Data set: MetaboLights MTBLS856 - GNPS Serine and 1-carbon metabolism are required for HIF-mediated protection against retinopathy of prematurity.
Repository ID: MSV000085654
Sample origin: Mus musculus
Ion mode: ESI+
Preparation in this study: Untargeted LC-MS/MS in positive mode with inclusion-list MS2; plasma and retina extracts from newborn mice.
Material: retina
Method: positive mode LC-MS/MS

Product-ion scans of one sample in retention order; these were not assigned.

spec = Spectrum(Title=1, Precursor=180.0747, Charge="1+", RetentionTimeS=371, data=[(59.049,6),(88.022,5),(90.017,7),(139.098,5),(180.075,100)])

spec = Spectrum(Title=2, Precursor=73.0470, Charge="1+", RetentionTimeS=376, data=[(55.055,11),(56.013,13),(73.047,100)])

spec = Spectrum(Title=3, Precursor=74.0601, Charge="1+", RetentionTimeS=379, data=[(55.055,44),(56.013,100),(74.060,79)])

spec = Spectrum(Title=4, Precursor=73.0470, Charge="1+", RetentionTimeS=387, data=[(55.055,11),(56.013,13),(73.047,100)])

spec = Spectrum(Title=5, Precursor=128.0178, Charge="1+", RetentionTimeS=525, data=[(83.085,4),(109.015,3),(110.007,53),(110.015,8),(128.017,100)])

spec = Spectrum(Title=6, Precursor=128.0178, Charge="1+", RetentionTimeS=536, data=[(109.015,4),(110.007,59),(128.018,100)])

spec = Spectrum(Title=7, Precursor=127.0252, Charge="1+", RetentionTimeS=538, data=[(108.011,100),(108.995,4),(109.016,7),(110.007,11),(127.026,13)])

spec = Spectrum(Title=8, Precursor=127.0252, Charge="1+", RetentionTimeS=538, data=[(108.011,100),(108.996,6),(109.016,7),(110.007,13),(127.026,15)])

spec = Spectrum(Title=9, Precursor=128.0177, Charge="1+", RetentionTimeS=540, data=[(108.012,2),(109.014,8),(110.007,58),(128.017,100)])

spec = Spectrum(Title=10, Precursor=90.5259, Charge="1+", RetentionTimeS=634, data=[(56.965,26),(72.081,100),(87.004,16),(88.004,7)])

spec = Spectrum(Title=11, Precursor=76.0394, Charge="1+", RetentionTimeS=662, data=[(58.065,15),(76.039,100)])

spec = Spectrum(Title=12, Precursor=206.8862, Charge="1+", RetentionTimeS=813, data=[(88.021,11),(116.053,16),(122.924,100)])

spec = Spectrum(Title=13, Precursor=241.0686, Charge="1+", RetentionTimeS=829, data=[(71.086,3),(90.977,14),(106.951,100),(219.228,11)])

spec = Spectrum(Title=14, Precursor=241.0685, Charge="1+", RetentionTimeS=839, data=[(57.070,3),(90.977,19),(106.951,100),(219.230,13)])

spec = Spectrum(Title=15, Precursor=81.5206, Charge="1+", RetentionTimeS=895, data=[(53.002,2),(56.965,100),(79.018,4)])

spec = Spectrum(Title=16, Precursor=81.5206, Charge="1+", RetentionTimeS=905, data=[(53.002,2),(56.965,100),(79.018,5)])

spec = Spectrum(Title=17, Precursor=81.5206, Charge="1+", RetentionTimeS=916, data=[(56.965,100),(79.018,3)])

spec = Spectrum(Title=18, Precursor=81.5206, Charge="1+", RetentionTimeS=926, data=[(53.002,3),(56.965,100),(79.018,4)])

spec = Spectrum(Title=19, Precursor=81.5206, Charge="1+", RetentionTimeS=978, data=[(56.965,100),(79.018,3)])

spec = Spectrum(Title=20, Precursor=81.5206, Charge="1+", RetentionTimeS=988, data=[(56.965,100),(79.018,3)])

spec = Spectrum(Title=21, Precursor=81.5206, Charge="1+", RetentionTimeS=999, data=[(56.965,100),(71.029,2),(79.018,3)])

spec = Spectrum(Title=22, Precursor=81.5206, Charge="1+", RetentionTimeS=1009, data=[(56.965,100),(79.018,3)])

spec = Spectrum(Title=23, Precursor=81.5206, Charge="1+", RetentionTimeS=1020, data=[(56.965,100),(79.018,4)])

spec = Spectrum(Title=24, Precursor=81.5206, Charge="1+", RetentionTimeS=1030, data=[(56.965,100)])

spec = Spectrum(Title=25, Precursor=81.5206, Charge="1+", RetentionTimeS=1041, data=[(56.965,100),(79.018,4)])

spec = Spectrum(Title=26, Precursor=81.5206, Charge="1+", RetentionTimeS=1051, data=[(56.965,100),(79.018,3)])

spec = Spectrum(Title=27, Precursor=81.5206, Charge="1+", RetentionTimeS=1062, data=[(56.965,100),(79.018,3)])

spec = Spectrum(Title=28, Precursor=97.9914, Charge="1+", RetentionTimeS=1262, data=[(56.965,100),(87.004,10)])

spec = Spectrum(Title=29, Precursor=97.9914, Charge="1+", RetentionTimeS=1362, data=[(56.965,100),(57.935,5),(87.004,11)])

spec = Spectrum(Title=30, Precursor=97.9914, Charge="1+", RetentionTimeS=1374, data=[(56.965,100),(57.935,2),(87.004,10)])

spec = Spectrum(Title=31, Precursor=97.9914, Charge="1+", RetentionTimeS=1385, data=[(56.965,100),(87.004,12)])

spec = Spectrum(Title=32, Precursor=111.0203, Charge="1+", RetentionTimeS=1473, data=[(88.004,100),(89.002,13),(97.010,30),(98.007,3)])

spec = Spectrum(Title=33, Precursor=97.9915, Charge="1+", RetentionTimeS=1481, data=[(56.965,100),(57.935,7),(87.004,11)])

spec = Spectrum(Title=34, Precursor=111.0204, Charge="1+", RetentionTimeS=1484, data=[(88.004,100),(89.002,17),(97.009,25),(98.007,4)])

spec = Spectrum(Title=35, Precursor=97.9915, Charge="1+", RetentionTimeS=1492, data=[(56.965,100),(57.935,8),(87.004,12)])

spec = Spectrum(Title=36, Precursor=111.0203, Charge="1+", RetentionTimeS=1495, data=[(78.999,4),(88.004,100),(89.002,23),(97.009,31)])

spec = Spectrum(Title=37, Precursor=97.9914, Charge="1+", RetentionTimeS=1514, data=[(56.965,100),(57.935,8),(87.004,11)])

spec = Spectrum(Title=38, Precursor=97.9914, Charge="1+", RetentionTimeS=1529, data=[(56.965,100),(57.935,7),(87.004,14)])

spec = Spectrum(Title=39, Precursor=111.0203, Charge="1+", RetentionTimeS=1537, data=[(88.004,100),(89.002,17),(97.009,33),(98.007,4)])

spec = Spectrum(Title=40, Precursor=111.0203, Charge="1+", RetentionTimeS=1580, data=[(56.713,5),(79.498,6),(88.004,100),(88.503,57),(89.002,16),(97.010,28)])

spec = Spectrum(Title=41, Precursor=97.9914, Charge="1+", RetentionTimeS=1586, data=[(56.965,100),(57.935,4),(87.004,13)])

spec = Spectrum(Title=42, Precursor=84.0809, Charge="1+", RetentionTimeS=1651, data=[(56.965,5),(71.952,9),(72.028,100),(81.033,5)])

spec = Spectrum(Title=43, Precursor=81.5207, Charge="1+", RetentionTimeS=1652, data=[(56.965,100),(62.024,20),(71.029,98)])

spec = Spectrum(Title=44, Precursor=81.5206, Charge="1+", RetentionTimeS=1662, data=[(56.965,100),(62.024,10),(71.029,72),(79.018,3)])

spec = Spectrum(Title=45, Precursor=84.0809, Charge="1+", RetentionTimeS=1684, data=[(56.965,52),(62.800,8),(71.952,100)])

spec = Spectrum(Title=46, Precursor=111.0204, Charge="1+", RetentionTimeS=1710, data=[(88.004,100),(89.002,24),(97.010,40),(98.007,7)])
